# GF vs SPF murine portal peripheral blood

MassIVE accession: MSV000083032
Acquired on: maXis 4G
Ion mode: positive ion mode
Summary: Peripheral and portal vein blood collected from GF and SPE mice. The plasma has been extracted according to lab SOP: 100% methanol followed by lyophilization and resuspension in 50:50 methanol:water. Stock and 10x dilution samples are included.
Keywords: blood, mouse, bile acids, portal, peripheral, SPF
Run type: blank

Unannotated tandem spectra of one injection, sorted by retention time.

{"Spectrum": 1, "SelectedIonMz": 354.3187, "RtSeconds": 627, "mz": [77.0070, 117.0740, 131.0900, 147.0832, 295.2802, 313.2948, 331.3039, 332.3027, 333.3058, 354.3188], "abundance": [23, 30, 13, 20, 13, 33, 100, 24, 16, 56]}

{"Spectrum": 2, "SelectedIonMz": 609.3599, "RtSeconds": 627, "mz": [99.0464, 123.1207, 125.0324, 149.9401, 179.1082, 193.0847, 297.1327, 426.3163, 530.0916, 609.3512], "abundance": [11, 8, 8, 8, 8, 7, 9, 8, 7, 100]}

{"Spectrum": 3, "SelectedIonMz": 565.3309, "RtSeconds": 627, "mz": [111.0815, 133.9727, 191.0079, 227.0929, 286.1281, 335.9054, 344.0186, 478.3403, 506.3885, 565.3353], "abundance": [11, 11, 11, 10, 11, 11, 11, 17, 13, 100]}

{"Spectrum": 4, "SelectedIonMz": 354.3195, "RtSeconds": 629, "mz": [75.0277, 95.0166, 99.0638, 111.0642, 131.0894, 132.0907, 313.2908, 331.3011, 332.3013, 354.3230], "abundance": [28, 25, 29, 23, 27, 24, 48, 100, 28, 70]}

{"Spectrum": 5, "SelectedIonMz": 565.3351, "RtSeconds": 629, "mz": [147.0015, 208.9722, 215.1072, 309.3131, 309.9093, 357.2267, 359.2865, 417.1623, 478.3277, 565.3344], "abundance": [16, 13, 11, 11, 11, 11, 11, 15, 15, 100]}

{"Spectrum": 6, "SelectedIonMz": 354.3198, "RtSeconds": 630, "mz": [85.0494, 117.0746, 128.0996, 131.0900, 295.2817, 313.2916, 331.3004, 332.3020, 349.3167, 354.3167], "abundance": [15, 22, 10, 18, 10, 26, 100, 35, 32, 51]}

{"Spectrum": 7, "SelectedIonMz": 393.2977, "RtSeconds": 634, "mz": [83.0584, 96.0804, 115.0762, 120.9781, 160.9738, 172.9941, 235.8540, 302.8959, 316.7924, 393.3029], "abundance": [9, 11, 9, 9, 11, 11, 10, 10, 9, 100]}

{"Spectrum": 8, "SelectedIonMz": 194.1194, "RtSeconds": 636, "mz": [107.9605, 109.9620, 131.0842, 131.9491, 135.0475, 150.9360, 154.9698, 187.0440, 188.9243, 194.1192], "abundance": [14, 11, 10, 13, 44, 11, 11, 10, 16, 100]}

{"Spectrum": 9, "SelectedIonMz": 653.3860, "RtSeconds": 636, "mz": [180.0204, 181.0872, 241.1875, 268.0491, 294.1679, 312.1168, 409.2895, 544.6952, 629.8785, 653.3819], "abundance": [19, 20, 18, 18, 18, 22, 22, 19, 28, 100]}

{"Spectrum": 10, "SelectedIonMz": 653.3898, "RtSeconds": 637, "mz": [123.0452, 227.0929, 227.1326, 247.1360, 278.9931, 301.1367, 341.1523, 367.1472, 468.7952, 653.3837], "abundance": [18, 41, 19, 24, 23, 20, 19, 21, 20, 100]}

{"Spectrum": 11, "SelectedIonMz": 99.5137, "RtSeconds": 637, "mz": [87.0053, 88.0065, 89.0030, 96.0098, 97.0111, 97.9523, 98.0072], "abundance": [100, 44, 34, 20, 35, 11, 70]}

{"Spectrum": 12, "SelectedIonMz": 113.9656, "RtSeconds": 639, "mz": [81.9982, 86.9956, 89.9559, 90.9490, 91.0030, 100.0093, 101.0059, 108.0148, 109.0086, 113.9642], "abundance": [14, 18, 13, 25, 56, 46, 11, 15, 13, 100]}

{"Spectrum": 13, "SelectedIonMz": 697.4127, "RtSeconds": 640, "mz": [84.0503, 265.1399, 301.1711, 311.1186, 388.7797, 426.7544, 473.0872, 625.3140, 678.8281, 697.4119], "abundance": [10, 11, 9, 10, 10, 12, 11, 17, 12, 100]}

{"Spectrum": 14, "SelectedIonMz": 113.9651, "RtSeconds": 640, "mz": [83.0628, 91.0013, 92.0004, 99.0064, 100.0058, 101.0046, 102.0110, 103.0121, 108.0121, 113.9691], "abundance": [15, 100, 15, 15, 27, 35, 18, 26, 42, 27]}

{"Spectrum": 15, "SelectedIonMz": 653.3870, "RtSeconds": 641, "mz": [87.0458, 270.0138, 315.1400, 342.0823, 394.3113, 459.0296, 598.0236, 608.0032, 651.3616, 653.3883], "abundance": [12, 12, 13, 13, 12, 12, 16, 12, 15, 100]}

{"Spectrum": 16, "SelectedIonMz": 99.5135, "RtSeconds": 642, "mz": [78.0000, 79.0008, 83.9976, 87.0049, 88.0042, 89.0007, 96.0103, 97.0104, 97.9547, 98.0102], "abundance": [22, 7, 15, 9, 11, 31, 60, 100, 5, 54]}

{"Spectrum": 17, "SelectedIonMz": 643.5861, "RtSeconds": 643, "mz": [121.0142, 124.0443, 137.0119, 153.0027, 276.0586, 379.2439, 419.3139, 426.7240, 621.3649, 643.5781], "abundance": [24, 21, 41, 25, 21, 21, 27, 22, 21, 100]}

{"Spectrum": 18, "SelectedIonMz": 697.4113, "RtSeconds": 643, "mz": [95.0841, 123.0482, 140.0764, 157.0164, 207.0980, 234.1258, 288.1473, 365.0944, 435.2503, 697.4155], "abundance": [15, 18, 18, 15, 15, 17, 22, 20, 17, 100]}

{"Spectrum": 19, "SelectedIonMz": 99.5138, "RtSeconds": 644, "mz": [77.9985, 87.0033, 88.0056, 89.0065, 97.0110, 98.0093], "abundance": [21, 22, 88, 54, 100, 26]}

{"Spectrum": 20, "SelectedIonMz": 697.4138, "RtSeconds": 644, "mz": [79.0550, 107.0849, 124.9957, 197.0224, 215.0848, 252.0869, 360.1664, 508.1480, 676.6660, 697.4125], "abundance": [10, 11, 11, 11, 10, 10, 11, 16, 12, 100]}

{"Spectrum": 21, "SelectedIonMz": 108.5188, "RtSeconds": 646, "mz": [77.9968, 87.0047, 94.0121, 96.0107, 97.0115, 98.0157, 98.9588], "abundance": [7, 100, 7, 17, 5, 14, 5]}

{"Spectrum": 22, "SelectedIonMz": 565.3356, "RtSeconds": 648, "mz": [123.0421, 184.0708, 197.0797, 315.1392, 398.7632, 435.3204, 503.0433, 563.2679, 563.3605, 565.3344], "abundance": [13, 30, 23, 13, 13, 15, 13, 18, 29, 100]}

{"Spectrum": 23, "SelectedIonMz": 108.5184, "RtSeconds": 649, "mz": [78.0001, 82.9985, 86.0073, 87.0052, 95.0109, 96.0093, 98.0142], "abundance": [23, 31, 11, 100, 12, 14, 31]}

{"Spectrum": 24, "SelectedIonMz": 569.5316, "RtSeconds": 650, "mz": [117.0391, 239.1229, 307.2214, 317.2460, 331.3210, 341.1706, 478.3242, 566.6276, 567.3159, 569.5323], "abundance": [15, 7, 8, 8, 9, 7, 7, 10, 9, 100]}

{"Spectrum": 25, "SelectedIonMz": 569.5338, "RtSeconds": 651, "mz": [115.9631, 140.0700, 166.9680, 317.2572, 381.1400, 435.1147, 487.0017, 500.2908, 566.3389, 569.5345], "abundance": [15, 12, 12, 14, 12, 15, 14, 13, 24, 100]}

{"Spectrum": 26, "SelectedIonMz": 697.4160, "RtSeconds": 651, "mz": [172.0900, 329.1714, 408.2576, 416.2127, 499.7272, 506.3567, 541.0396, 612.5981, 690.7697, 697.4102], "abundance": [13, 15, 15, 13, 16, 14, 13, 14, 13, 100]}

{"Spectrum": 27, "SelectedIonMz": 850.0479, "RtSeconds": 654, "mz": [121.9604, 175.9929, 184.0804, 451.9643, 502.3313, 504.3380, 564.0012, 808.0008, 809.0095, 850.0552], "abundance": [7, 7, 6, 7, 7, 9, 6, 100, 28, 13]}

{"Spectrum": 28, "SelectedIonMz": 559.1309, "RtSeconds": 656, "mz": [224.0631, 225.0664, 227.0406, 281.1483, 289.1590, 299.0720, 301.0636, 373.0943, 374.1030, 559.1318], "abundance": [2, 3, 3, 2, 3, 3, 4, 6, 3, 100]}

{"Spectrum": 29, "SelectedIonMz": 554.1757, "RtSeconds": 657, "mz": [223.0644, 225.0443, 225.0626, 281.0532, 299.0662, 355.0662, 371.1021, 372.0990, 373.0854, 551.6367], "abundance": [79, 23, 17, 42, 45, 54, 100, 23, 19, 33]}

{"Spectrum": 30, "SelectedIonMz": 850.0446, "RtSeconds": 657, "mz": [125.0033, 184.0755, 227.9227, 245.9374, 319.9287, 444.8880, 523.9202, 543.9586, 808.0002, 808.9998], "abundance": [8, 10, 12, 10, 7, 6, 7, 12, 100, 10]}

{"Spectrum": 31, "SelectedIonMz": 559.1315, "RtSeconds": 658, "mz": [123.0796, 125.0940, 250.0106, 268.0120, 309.1281, 351.1464, 373.1083, 556.2784, 557.2882, 559.1310], "abundance": [5, 7, 6, 6, 7, 7, 6, 5, 6, 100]}

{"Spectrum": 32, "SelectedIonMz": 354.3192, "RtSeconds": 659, "mz": [75.0271, 113.0790, 131.0897, 295.2805, 313.2899, 314.2988, 331.3033, 332.3052, 349.3176, 354.3193], "abundance": [14, 14, 7, 7, 22, 7, 100, 38, 11, 47]}

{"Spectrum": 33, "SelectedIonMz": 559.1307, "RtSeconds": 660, "mz": [138.0608, 159.9784, 211.0951, 217.1071, 225.0384, 255.1254, 360.0046, 401.2682, 557.2954, 559.1293], "abundance": [16, 17, 18, 15, 16, 15, 17, 17, 31, 100]}

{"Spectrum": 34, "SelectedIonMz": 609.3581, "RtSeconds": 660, "mz": [118.0882, 140.0855, 208.0329, 224.0760, 247.0511, 337.1660, 397.8380, 441.3219, 605.9227, 609.3568], "abundance": [9, 11, 8, 10, 9, 11, 10, 9, 9, 100]}

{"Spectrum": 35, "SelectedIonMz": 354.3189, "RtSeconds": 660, "mz": [75.0271, 77.0063, 113.0800, 147.0824, 295.2836, 313.2956, 314.2940, 331.3022, 332.3087, 354.3196], "abundance": [12, 8, 12, 11, 9, 14, 10, 100, 22, 49]}

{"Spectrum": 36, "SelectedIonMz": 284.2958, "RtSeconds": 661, "mz": [85.0996, 97.0722, 123.0822, 137.0585, 139.0785, 166.9844, 181.0724, 209.0810, 268.1886, 284.2938], "abundance": [18, 14, 13, 11, 11, 12, 13, 15, 11, 100]}

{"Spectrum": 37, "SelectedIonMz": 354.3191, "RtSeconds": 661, "mz": [77.0066, 95.0166, 99.0658, 117.0742, 131.0910, 313.2938, 331.3035, 332.3094, 349.3154, 354.3169], "abundance": [12, 16, 14, 12, 17, 11, 100, 17, 12, 33]}

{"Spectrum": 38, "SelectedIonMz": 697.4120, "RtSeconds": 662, "mz": [123.0389, 195.0672, 215.0906, 329.1519, 353.1289, 527.1242, 647.4221, 673.1542, 694.4420, 697.4177], "abundance": [10, 10, 10, 10, 11, 13, 10, 12, 14, 100]}

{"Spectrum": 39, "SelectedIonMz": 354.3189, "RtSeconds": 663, "mz": [75.0271, 77.0062, 99.0638, 113.0772, 117.0736, 147.0855, 313.2931, 331.3046, 332.3036, 354.3179], "abundance": [10, 22, 14, 12, 11, 11, 39, 100, 17, 34]}

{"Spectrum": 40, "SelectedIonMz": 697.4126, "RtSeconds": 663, "mz": [153.0623, 188.0979, 267.1193, 276.9328, 343.1711, 504.3412, 509.1996, 658.7131, 694.4367, 697.4193], "abundance": [8, 8, 10, 8, 9, 9, 8, 8, 11, 100]}

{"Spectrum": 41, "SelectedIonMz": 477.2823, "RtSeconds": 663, "mz": [124.0462, 193.1227, 197.0818, 221.0815, 290.9241, 328.9434, 331.2415, 339.1648, 374.2772, 477.2805], "abundance": [31, 22, 27, 20, 20, 20, 24, 20, 21, 100]}

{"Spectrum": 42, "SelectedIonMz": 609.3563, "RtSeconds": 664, "mz": [123.0425, 183.0681, 184.0730, 206.1441, 229.0383, 305.1707, 357.1345, 407.2147, 440.7073, 609.3503], "abundance": [7, 9, 13, 7, 8, 10, 7, 8, 7, 100]}

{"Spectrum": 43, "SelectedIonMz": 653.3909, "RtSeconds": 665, "mz": [147.0494, 177.1115, 181.0912, 231.0656, 243.9983, 296.1665, 329.1551, 349.2017, 423.2391, 653.3875], "abundance": [9, 10, 9, 10, 11, 10, 9, 10, 11, 100]}

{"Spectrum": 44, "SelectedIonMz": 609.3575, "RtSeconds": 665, "mz": [182.0939, 238.1202, 250.1102, 267.0852, 283.7054, 432.8118, 478.3293, 546.2877, 551.0600, 609.3573], "abundance": [9, 11, 9, 10, 9, 11, 11, 10, 9, 100]}

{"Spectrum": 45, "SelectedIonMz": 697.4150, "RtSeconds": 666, "mz": [153.1602, 169.1100, 184.0748, 214.1227, 279.2045, 466.2549, 498.7436, 522.9178, 564.2668, 697.4105], "abundance": [17, 20, 21, 14, 16, 16, 20, 16, 15, 100]}

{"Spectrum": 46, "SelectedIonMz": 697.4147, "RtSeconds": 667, "mz": [83.0138, 95.0116, 111.0839, 301.0580, 351.1776, 373.7880, 393.3086, 517.4131, 597.3782, 697.4125], "abundance": [14, 11, 10, 11, 13, 11, 12, 12, 11, 100]}

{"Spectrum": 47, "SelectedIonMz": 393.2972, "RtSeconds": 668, "mz": [97.0676, 123.0800, 137.0682, 187.0100, 294.8315, 315.3001, 353.2822, 359.2704, 391.2621, 393.2957], "abundance": [14, 8, 10, 9, 8, 8, 14, 11, 8, 100]}

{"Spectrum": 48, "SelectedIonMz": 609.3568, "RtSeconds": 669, "mz": [198.0660, 233.0483, 239.0961, 257.1317, 303.1815, 325.1551, 371.1017, 431.7916, 549.1777, 609.3569], "abundance": [8, 8, 7, 7, 7, 10, 7, 8, 8, 100]}

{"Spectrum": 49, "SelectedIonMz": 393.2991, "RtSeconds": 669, "mz": [139.9903, 149.0238, 165.9945, 184.0743, 204.1397, 212.1404, 227.1069, 231.8760, 391.2469, 393.2977], "abundance": [8, 10, 12, 10, 10, 9, 10, 10, 9, 100]}

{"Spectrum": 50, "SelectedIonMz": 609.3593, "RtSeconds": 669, "mz": [140.0715, 164.0707, 209.0876, 235.0951, 323.1454, 339.1599, 551.2379, 577.3387, 607.3066, 609.3525], "abundance": [9, 7, 10, 8, 7, 8, 7, 7, 11, 100]}

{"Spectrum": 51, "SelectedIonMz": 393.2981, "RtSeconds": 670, "mz": [123.0104, 125.0220, 137.1011, 139.0330, 141.1325, 184.0760, 264.2740, 349.1826, 359.2823, 393.2971], "abundance": [7, 6, 7, 7, 6, 16, 12, 8, 13, 100]}

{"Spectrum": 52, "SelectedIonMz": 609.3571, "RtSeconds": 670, "mz": [140.1088, 207.0704, 243.0926, 297.0984, 345.1676, 393.3045, 453.5273, 549.7780, 607.3475, 609.3505], "abundance": [9, 13, 9, 9, 15, 11, 10, 10, 14, 100]}

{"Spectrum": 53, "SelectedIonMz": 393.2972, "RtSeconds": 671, "mz": [77.0091, 116.9843, 184.0726, 185.0250, 275.0847, 319.1435, 353.2787, 360.7800, 368.7791, 393.3002], "abundance": [6, 5, 14, 4, 5, 5, 6, 5, 5, 100]}

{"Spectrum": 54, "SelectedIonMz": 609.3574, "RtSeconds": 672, "mz": [107.0889, 117.0965, 123.0439, 144.1165, 164.0811, 243.0886, 243.1341, 606.4158, 607.3940, 609.3559], "abundance": [14, 12, 11, 11, 11, 12, 14, 14, 22, 100]}

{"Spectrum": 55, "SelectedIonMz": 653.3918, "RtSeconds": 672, "mz": [83.9587, 123.1196, 315.1480, 323.1468, 367.1884, 406.2514, 413.0626, 423.2363, 436.3118, 653.3895], "abundance": [8, 12, 8, 8, 8, 8, 7, 7, 9, 100]}

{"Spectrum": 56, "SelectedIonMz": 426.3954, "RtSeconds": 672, "mz": [86.0942, 138.1272, 184.1346, 211.0957, 237.1078, 242.2832, 369.2061, 399.4143, 408.3795, 409.3886], "abundance": [15, 40, 18, 18, 17, 20, 18, 16, 100, 23]}

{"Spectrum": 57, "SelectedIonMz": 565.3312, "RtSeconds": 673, "mz": [123.0846, 184.0746, 260.0480, 282.2795, 289.9389, 339.2204, 365.1619, 393.2982, 563.2524, 565.3303], "abundance": [15, 27, 13, 21, 13, 18, 14, 12, 16, 100]}

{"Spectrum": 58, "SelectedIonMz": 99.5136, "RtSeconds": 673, "mz": [79.0004, 88.0048, 89.0036, 90.0033, 96.0104, 96.9587, 97.0110, 98.0087], "abundance": [33, 100, 24, 8, 10, 6, 99, 54]}

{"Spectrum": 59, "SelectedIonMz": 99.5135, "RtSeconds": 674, "mz": [79.0015, 82.0270, 87.0071, 88.0045, 89.0043, 93.0027, 96.0141, 97.0112, 97.0645, 98.0086], "abundance": [20, 6, 24, 46, 34, 13, 18, 100, 13, 34]}

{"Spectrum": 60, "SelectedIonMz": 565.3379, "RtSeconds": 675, "mz": [119.0805, 179.1127, 235.1401, 267.0497, 325.0141, 409.7736, 444.1508, 524.4214, 563.4272, 565.3306], "abundance": [9, 10, 9, 10, 9, 8, 8, 8, 11, 100]}
